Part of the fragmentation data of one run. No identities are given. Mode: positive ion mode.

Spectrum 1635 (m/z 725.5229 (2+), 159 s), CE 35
mz,intensity
131.0704,7
133.0861,100
134.0893,13
173.4566,56
173.4661,23
175.0966,7
177.1124,59
179.1278,7
185.5413,7
191.9903,7
199.1252,10
208.4288,6
221.1390,27
222.1422,7
229.6528,8
283.1762,8
334.2833,9
341.3435,12
463.7402,7
518.8206,8
681.8871,8
717.5102,16
1080.8115,11
1169.8579,10
1213.8772,10
1233.7297,9
1258.9137,9
1323.5981,8

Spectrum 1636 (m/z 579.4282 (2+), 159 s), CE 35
mz,intensity
117.0911,11
131.0702,7
133.0860,100
134.0895,6
173.4548,26
173.4643,52
177.1125,44
199.1255,15
221.1386,21
243.1515,9
265.1651,11
280.7086,6
283.1766,7
309.1905,6
313.3108,17
315.5606,6
353.2184,8
397.2456,9
450.2749,10
591.3633,7
608.3831,7
635.3859,8
758.8506,7
784.4943,9
838.2361,6
920.6885,13
964.7150,11
1061.3278,9

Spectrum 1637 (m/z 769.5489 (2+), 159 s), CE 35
mz,intensity
131.0705,9
133.0861,100
147.3219,10
147.3304,10
147.3411,12
147.3505,18
147.3601,31
147.3709,15
147.3799,10
155.0992,12
173.4556,34
173.4650,32
175.0958,10
177.1125,49
221.1388,41
233.1586,11
273.6930,11
309.1904,11
340.0198,10
341.3427,21
353.2168,12
385.3692,12
728.8409,11
761.0379,11
769.5461,28
881.2734,11
1256.9045,15
1506.2926,13

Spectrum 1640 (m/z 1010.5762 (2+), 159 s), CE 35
mz,intensity
173.4623,100
184.7283,5
186.0762,12
186.1854,5
199.9311,5
204.0871,12
264.6849,6
311.6530,7
373.9964,6
443.2076,6
682.4703,6
804.3472,6
966.0472,8
993.6973,10
1719.5359,7

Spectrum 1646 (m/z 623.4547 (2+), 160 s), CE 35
mz,intensity
115.0756,4
117.0909,10
133.0861,81
143.8633,4
156.4977,4
166.9326,5
173.4583,100
173.4675,13
175.2627,6
177.1126,31
198.9693,5
199.1261,6
212.4337,5
221.1387,28
234.3866,4
249.0053,5
253.9260,5
313.3104,13
353.2172,10
357.3370,9
502.8142,5
615.4436,7
623.4474,6
680.7037,6
784.4920,6
872.5476,8
1008.7372,9
1052.7717,7

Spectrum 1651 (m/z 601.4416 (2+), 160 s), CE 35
mz,intensity
117.0910,14
131.0706,9
133.0861,100
155.0993,6
173.4619,26
175.0968,6
177.1125,57
199.1258,15
221.1388,24
243.1518,8
265.1651,11
309.1912,9
313.3107,19
353.2179,9
357.3365,7
416.2589,7
584.4458,7
679.4139,8
696.4410,7
723.4411,9
767.4619,8
784.4907,8
811.4915,7
828.5181,7
876.6648,7
920.6914,9
964.7172,11
1008.7452,9

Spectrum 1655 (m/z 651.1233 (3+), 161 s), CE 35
mz,intensity
156.8998,8
171.7057,10
173.4548,30
173.4643,57
177.1124,39
198.4432,13
216.9440,10
223.8457,10
337.2359,100
426.5138,12
889.3159,13

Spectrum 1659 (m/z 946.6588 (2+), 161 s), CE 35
mz,intensity
150.5338,14
151.4254,13
158.5416,13
170.7051,15
173.4577,100
177.1125,26
179.8365,13
204.5300,15
204.5832,15
221.1386,18
258.6682,16
343.7812,18
401.1918,20
421.8639,19
500.1607,19
530.5077,17
616.3210,20
675.9234,19
787.9392,22
946.6648,36
1229.4873,17
1705.2133,27

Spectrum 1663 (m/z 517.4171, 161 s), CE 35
mz,intensity
98.9004,2
105.0699,11
115.8535,2
130.8563,2
373.6726,2
395.3432,6
399.8954,2
454.0412,3
489.5142,2
499.4637,23
517.4172,100

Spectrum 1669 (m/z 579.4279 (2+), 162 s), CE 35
mz,intensity
111.1170,6
117.0912,11
133.0861,100
173.4583,41
175.0964,7
177.1124,46
199.1257,9
199.6273,7
221.1387,32
229.6526,6
243.1519,9
283.1752,6
313.3114,12
353.2184,7
357.3366,10
450.2762,6
635.3872,5
652.4128,6
679.4120,8
696.4390,9
723.4351,6
784.4955,6
828.5176,8
876.6621,8
920.6949,7
964.7124,7
1035.8407,6
1094.2919,5

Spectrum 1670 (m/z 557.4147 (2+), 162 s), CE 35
mz,intensity
117.0910,14
124.0806,7
133.0861,100
134.0894,12
147.3546,12
147.3651,7
155.0997,7
173.4576,21
175.0965,6
177.1124,54
178.1154,9
199.1257,13
199.6273,7
221.1389,24
221.6405,9
265.1645,6
283.1756,12
309.1917,9
313.3100,10
372.2326,10
373.2339,9
428.7648,16
635.3873,7
653.4170,7
679.4108,8
740.4619,7
877.6661,11
921.6905,8

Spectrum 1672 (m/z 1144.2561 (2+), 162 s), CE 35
mz,intensity
168.5127,3
173.4576,47
173.4671,11
195.8116,4
196.6512,4
215.4899,4
231.1987,4
732.6017,4
1145.7742,100
1924.8090,8

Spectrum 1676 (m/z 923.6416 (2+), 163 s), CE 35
mz,intensity
152.3985,14
157.7696,14
173.4541,27
173.4635,100
177.1125,46
178.4097,17
184.4657,14
198.9968,14
341.3441,24
353.6615,21
371.4821,17
385.3684,22
401.4936,17
590.4930,18
736.8129,20
1231.8496,19

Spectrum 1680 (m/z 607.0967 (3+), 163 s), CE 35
mz,intensity
171.6920,12
173.4580,100
177.1124,65
199.1256,13
203.0262,10
214.8711,10
221.1384,55
246.8654,12
263.3076,11
283.1751,21
309.1925,18
385.3693,24
460.1909,12
543.4899,31
736.8303,14
770.0487,14
784.4872,15
1156.9656,15
1168.8445,18
1778.1339,12

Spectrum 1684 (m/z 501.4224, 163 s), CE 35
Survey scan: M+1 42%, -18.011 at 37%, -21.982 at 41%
mz,intensity
105.0699,9
397.3586,3
501.4217,100

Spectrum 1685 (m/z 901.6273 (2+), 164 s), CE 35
mz,intensity
167.7560,10
173.4551,81
173.4648,100
177.1123,39
196.6918,11
199.1255,14
221.1385,14
232.7634,11
297.3143,11
312.2471,12
325.2928,11
357.6620,11
616.2099,11
772.8523,11
859.5613,12
921.6642,14
1275.4194,12
1523.0693,12

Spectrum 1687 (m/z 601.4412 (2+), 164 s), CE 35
mz,intensity
110.5163,5
113.5162,5
117.0913,6
119.1110,5
119.1375,5
119.4249,5
125.4096,5
133.0861,100
134.0897,9
142.3682,6
173.4563,90
173.4658,51
175.0970,9
177.1124,38
179.8212,7
190.1643,7
197.5012,6
199.1253,16
221.1385,21
265.8676,6
299.7787,7
401.6741,9
437.3153,20
593.4301,16
964.1498,8
1009.7484,11
1129.3163,8

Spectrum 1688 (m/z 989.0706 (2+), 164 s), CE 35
mz,intensity
173.4600,57
183.3789,7
186.0765,27
196.4050,7
204.0870,51
215.2125,8
267.2715,8
420.3861,8
508.4041,8
664.3655,8
1774.0437,81
1775.0488,100
1776.0474,43
1924.9559,11

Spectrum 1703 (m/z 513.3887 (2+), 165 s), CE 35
mz,intensity
124.0808,11
131.0708,11
133.0860,100
154.7355,10
155.0991,8
173.4540,12
173.4630,75
177.1124,48
199.1257,19
221.1394,30
241.6591,10
243.1517,12
247.7043,9
268.0501,12
313.3107,15
320.5472,11
327.2021,20
328.2064,23
372.2552,10
381.8036,11
384.2369,18
475.2905,11
477.4211,15
496.3937,14
591.3606,12
695.9829,12
715.3716,12
858.0209,10

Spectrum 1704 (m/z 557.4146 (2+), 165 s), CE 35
mz,intensity
107.9413,13
122.5509,11
133.0861,63
168.8663,13
171.9663,12
173.4550,66
173.4646,100
191.6735,12
221.6395,16
312.5526,18
363.4128,18
435.2175,18
498.0470,17

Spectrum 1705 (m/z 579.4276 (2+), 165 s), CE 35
mz,intensity
115.8512,10
121.3351,10
133.0860,54
136.6042,12
149.3200,12
162.0482,13
171.7291,13
173.4565,100
173.4661,47
176.9415,17
180.1197,14
194.5462,13
228.4874,16
288.2517,15
296.0216,14
306.3051,15

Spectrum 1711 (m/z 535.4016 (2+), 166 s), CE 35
mz,intensity
102.6938,10
122.7767,12
133.0859,100
134.0892,25
170.8427,14
173.4543,25
173.4636,88
177.1125,45
184.0734,49
221.6408,30
249.0001,15
318.3568,16
435.4955,17
504.4624,29
518.4771,54
537.3416,19
537.4468,46
552.3541,18
601.8385,19
615.6694,20
676.6678,20

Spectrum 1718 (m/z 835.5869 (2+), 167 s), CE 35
mz,intensity
145.0496,8
150.0019,8
160.3191,9
161.1166,10
171.5688,8
173.4553,85
173.4649,100
175.0965,12
177.1124,61
197.6547,9
199.1246,9
221.1105,10
221.1393,26
221.6400,11
229.6521,11
283.1756,12
341.3434,21
385.3689,13
403.7327,10
722.4422,12
733.2669,13
783.7133,11
827.5771,25
828.0768,23
1181.7256,11
1213.8793,14
1301.9419,11
1421.1049,12

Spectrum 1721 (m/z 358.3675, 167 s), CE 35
mz,intensity
103.0391,12
122.0528,10
187.1743,11
191.9191,12
351.1593,11
358.3691,100

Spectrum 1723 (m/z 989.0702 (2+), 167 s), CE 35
mz,intensity
166.4539,8
170.7064,9
173.4608,77
186.0765,29
204.0869,34
207.2097,9
222.3945,8
228.2713,9
234.0689,10
237.1837,8
243.1902,9
274.3382,10
314.4824,10
359.3861,10
407.5251,11
463.9974,10
548.4351,12
677.0272,13
1774.0453,100
1775.0477,61

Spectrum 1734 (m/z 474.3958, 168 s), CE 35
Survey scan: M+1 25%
mz,intensity
67.0540,31
69.0699,96
74.1018,27
102.0815,28
205.0329,27
248.8837,31
283.2425,26
322.0475,27
411.3278,100
470.7154,29
474.3894,71

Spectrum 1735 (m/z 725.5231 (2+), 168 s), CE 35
mz,intensity
132.4446,8
132.5657,7
133.0860,51
134.0893,14
145.1327,8
151.6967,9
151.8313,9
164.1413,9
173.4599,100
173.4688,13
177.1123,18
199.1254,15
201.3115,10
203.7767,10
243.6549,9
265.6075,10
274.1806,11
298.6984,12
304.8032,12
388.9516,11
394.0599,11
469.1371,10
727.0300,14
865.5695,11
1019.6274,12

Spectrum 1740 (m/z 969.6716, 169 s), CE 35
mz,intensity
99.0367,2
102.1331,3
107.0881,2
129.1025,4
162.0764,4
196.0609,3
206.1366,4
307.0317,5
447.7351,4
622.7632,4
643.4636,4
849.3821,4
919.0842,5
969.6696,100

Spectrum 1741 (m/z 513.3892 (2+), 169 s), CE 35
mz,intensity
117.0911,7
124.0809,7
131.0703,6
133.0860,100
134.0896,8
173.4560,33
173.4656,23
177.1124,48
199.1257,12
221.1387,37
243.1520,9
283.1757,10
309.1915,6
313.3112,6
327.2021,21
328.2058,16
357.3381,7
384.2375,17
459.2816,6
496.3917,7
503.3079,6
547.3351,13
564.3593,7
591.3586,13
635.3882,9
652.4122,8
679.4179,8
788.6082,7

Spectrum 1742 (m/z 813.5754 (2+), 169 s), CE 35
mz,intensity
161.1175,11
173.4544,21
173.4640,50
175.0967,14
177.1124,100
199.1257,20
207.6389,11
221.1388,48
243.1522,16
265.1649,12
283.1760,20
341.3425,35
342.3449,12
353.2185,16
385.3692,22
805.5621,35
813.5745,52
1004.6218,12
1048.6462,13
1136.7030,16
1169.8545,13
1212.8793,16
1257.9075,14
1301.9265,13
1345.9537,12
1389.9800,16
1433.0055,14
1434.0100,12

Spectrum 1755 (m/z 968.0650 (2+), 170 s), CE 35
mz,intensity
165.9800,27
165.9878,21
173.4562,100
173.4659,75
177.4421,21
191.8999,23
197.5479,23
235.9536,23
254.8122,24
282.1408,22
309.7614,26
367.6409,26
370.9825,24
421.3564,26
486.9748,28
508.3987,39
678.3726,30
689.5205,27
897.7169,27
968.0624,70
1025.5183,37
1477.0651,29
1517.1259,32
1774.0463,46
1775.0494,88
1776.0499,40

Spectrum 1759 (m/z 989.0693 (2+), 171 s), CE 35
mz,intensity
173.4593,100
186.0761,14
197.2260,5
204.0870,12
242.1509,7
330.1078,6
373.2143,6
393.9874,6
508.4026,7
755.4321,8
864.7760,7
1326.3949,8
1328.7771,7
1539.7030,7
1774.0492,37
1775.0526,45
1776.0413,11
1871.8130,8

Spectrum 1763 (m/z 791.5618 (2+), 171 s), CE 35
mz,intensity
133.0860,100
134.0893,8
161.1176,6
173.4617,48
175.0967,9
177.1124,38
199.1255,11
221.1387,24
229.6514,7
265.1650,9
283.1754,10
309.1915,7
327.2028,6
341.3428,12
353.2184,10
385.3699,16
656.9044,6
774.5601,8
783.5479,8
791.5714,17
1004.6157,7
1092.6702,6
1180.7313,6
1212.8828,6
1257.9148,6
1301.9337,8
1345.9546,8
1389.9894,6

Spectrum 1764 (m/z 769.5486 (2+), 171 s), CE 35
mz,intensity
131.0704,8
133.0860,100
173.4595,45
177.1124,52
199.1255,10
221.1388,27
229.6518,6
283.1755,7
309.1919,7
341.3423,17
353.2191,8
355.7932,8
385.3697,14
397.2443,6
761.0337,10
761.5351,12
769.5477,22
872.5386,7
960.5958,6
1004.6178,8
1092.6771,7
1125.8265,8
1168.8556,7
1212.8740,9
1213.8735,7
1257.9117,8
1301.9347,7
1344.9608,6

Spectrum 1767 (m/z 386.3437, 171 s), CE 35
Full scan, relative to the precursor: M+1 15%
mz,intensity
75.9788,1
87.0440,1
96.8893,1
98.0602,1
115.0866,1
123.8561,1
161.0841,1
174.0918,1
242.3063,1
253.0713,1
253.9844,1
354.3208,2
386.3433,100

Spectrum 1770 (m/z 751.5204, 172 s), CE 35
mz,intensity
94.0266,4
119.0769,5
127.0675,5
355.6814,7
437.0963,7
465.1479,8
570.6801,7
748.2522,7
751.5194,100

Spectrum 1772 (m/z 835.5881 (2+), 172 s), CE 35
mz,intensity
141.0758,5
148.8540,6
173.4590,100
175.0970,7
177.1125,28
187.3408,6
196.9536,6
197.0121,6
205.7497,8
212.4742,7
221.1384,14
229.6526,9
283.1762,7
285.3684,9
302.2968,7
481.2924,8
498.7044,7
859.2119,9
1288.7974,10
1478.0419,9
1558.1154,7

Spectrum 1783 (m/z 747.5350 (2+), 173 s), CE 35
mz,intensity
133.0860,100
140.1232,5
146.2419,6
163.0275,6
173.4538,26
173.4634,85
175.0965,9
177.1124,43
199.1251,12
220.2381,7
221.1387,18
243.1509,11
265.1648,10
341.3422,12
353.2190,10
385.3688,11
593.3552,7
694.9952,8
740.6017,8
747.5416,26
916.5732,12
960.5992,10
1080.7986,8
1089.7423,8
1098.1410,8
1168.8510,9
1212.8829,14
1213.8728,14

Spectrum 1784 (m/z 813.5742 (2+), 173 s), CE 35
mz,intensity
153.1563,14
158.0979,15
173.4545,58
173.4640,100
177.1124,28
187.7256,15
192.9731,17
194.2181,17
198.0551,15
206.3880,17
258.6302,15
263.3925,15
480.8888,19
681.0479,18
744.5729,18
815.0763,22
815.4954,48
1041.4326,21
1044.3058,23
1077.9836,17
1269.4698,22

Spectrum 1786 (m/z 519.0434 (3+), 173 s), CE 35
mz,intensity
133.0861,100
134.0890,14
143.0873,14
147.3355,14
147.3462,28
147.3557,54
147.3658,40
147.3752,21
148.1243,16
153.3756,15
173.4563,88
173.4654,40
177.1123,52
196.9391,15
199.1264,16
218.1474,17
221.1387,41
223.8323,20
281.3194,19
343.5335,23
363.2733,22
373.5235,19
651.9305,20
658.1519,17
676.2993,20
845.0052,21
1486.9917,21
1525.0343,30

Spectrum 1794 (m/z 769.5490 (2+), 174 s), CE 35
mz,intensity
131.0703,6
133.0860,100
173.4542,17
173.4638,39
177.1124,49
199.1255,13
207.6385,5
221.1388,28
251.6653,6
283.1759,8
309.1925,7
341.3425,21
353.2185,9
385.3693,11
397.2451,9
761.0328,10
761.5358,13
769.5482,24
872.5444,6
916.5687,9
960.5952,10
1004.6180,11
1048.6519,8
1169.8540,8
1213.8867,8
1256.9027,10
1301.9283,8
1345.9589,6

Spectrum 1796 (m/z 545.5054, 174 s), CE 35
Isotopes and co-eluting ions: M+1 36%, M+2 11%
mz,intensity
77.9162,9
100.8610,9
404.8578,9
517.9898,10
528.4980,100

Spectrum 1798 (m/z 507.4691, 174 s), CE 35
mz,intensity
72.9590,2
89.0596,3
105.0700,2
133.0858,2
251.9555,2
437.3895,5
475.3878,2
476.2709,1
507.4690,100

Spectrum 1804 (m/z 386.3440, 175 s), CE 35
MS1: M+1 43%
mz,intensity
66.0166,1
74.8738,1
103.9237,1
119.1556,1
161.0835,2
325.3303,5
354.3200,1
386.3432,100

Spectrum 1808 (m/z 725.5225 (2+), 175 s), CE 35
mz,intensity
131.0704,6
133.0860,100
173.4577,29
177.1125,47
199.1255,8
221.1388,32
265.1653,10
309.1910,11
341.3427,13
353.2180,10
385.3700,7
717.5093,20
725.5228,15
811.4892,6
828.5215,6
872.5417,9
900.5491,6
916.5646,8
960.5963,10
1036.7780,6
1048.6473,8
1080.7998,7
1124.8318,7
1168.8450,8
1169.8535,12
1213.8842,5
1257.9095,6
1400.5593,6

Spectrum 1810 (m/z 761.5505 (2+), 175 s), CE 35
mz,intensity
133.0860,66
147.3363,21
147.3467,24
147.3565,46
147.3662,25
147.3855,14
168.5280,14
172.3176,14
173.4623,100
177.1119,20
181.8573,14
194.8127,18
209.5121,13
333.5469,14
359.2179,15
413.7112,15
466.4013,17
480.5457,14
497.8096,15
551.9913,15
647.1522,15
657.5401,19
715.6287,18
761.5548,62
800.2214,16
840.6409,15
865.9670,16
1478.0303,70

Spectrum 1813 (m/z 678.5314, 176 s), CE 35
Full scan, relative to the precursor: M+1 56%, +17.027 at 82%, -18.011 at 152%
mz,intensity
106.0538,5
127.9693,4
128.1434,16
134.1075,5
184.0739,12
191.1708,6
195.2223,5
234.2656,5
288.9764,5
369.8927,5
439.5096,5
574.1630,5
666.6912,6
678.5320,100

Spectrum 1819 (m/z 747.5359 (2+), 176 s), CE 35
mz,intensity
131.0705,11
133.0860,100
173.4564,47
173.4661,24
177.1125,51
199.1254,21
221.1388,38
221.6410,10
243.1524,10
265.1647,7
283.1754,8
297.3167,9
309.1920,10
341.3426,14
353.2177,10
385.3693,11
739.0199,9
739.5236,10
747.5443,15
828.5106,11
916.5641,9
960.5870,12
1005.6287,7
1037.7750,7
1048.6442,8
1049.6517,9
1212.8707,12
1256.8992,8

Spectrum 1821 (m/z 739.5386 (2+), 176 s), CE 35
mz,intensity
133.0861,27
140.4623,6
140.8544,7
144.3631,6
149.5188,7
152.1680,7
173.4540,36
173.4635,100
195.8497,7
210.1870,10
567.7724,10
571.0400,9
604.1205,12
1108.8241,10
1433.0034,38
1434.0094,57

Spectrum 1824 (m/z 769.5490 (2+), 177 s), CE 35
mz,intensity
131.0704,9
133.0860,100
161.1172,7
173.4549,9
173.4645,14
177.1123,46
199.1256,13
221.1385,30
243.1517,12
265.1649,6
283.1762,6
297.3157,7
309.1911,7
341.3425,16
342.3454,6
353.2181,7
385.3684,6
761.5336,9
769.5457,23
784.4910,6
916.5698,7
1004.6183,8
1048.6514,9
1049.6461,6
1213.8738,6
1257.9049,10
1301.9319,7
1344.9641,8

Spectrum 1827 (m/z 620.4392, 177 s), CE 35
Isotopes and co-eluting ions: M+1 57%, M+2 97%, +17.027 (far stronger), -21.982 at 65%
mz,intensity
87.0440,8
89.0599,13
105.9064,5
133.0862,15
147.0812,5
153.0405,4
177.1126,7
180.9754,5
227.2001,7
277.2159,14
295.9483,5
500.4170,6
507.2921,6
535.4081,5
602.4302,7
603.4130,17
620.4423,100

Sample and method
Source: Homo sapiens
Mass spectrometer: Obitrap ID-X Tribrid
Material: tibial bone
Clinical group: deceased body donor
Time: 219 days post-mortem
Decomposition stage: Skeletonised
Method: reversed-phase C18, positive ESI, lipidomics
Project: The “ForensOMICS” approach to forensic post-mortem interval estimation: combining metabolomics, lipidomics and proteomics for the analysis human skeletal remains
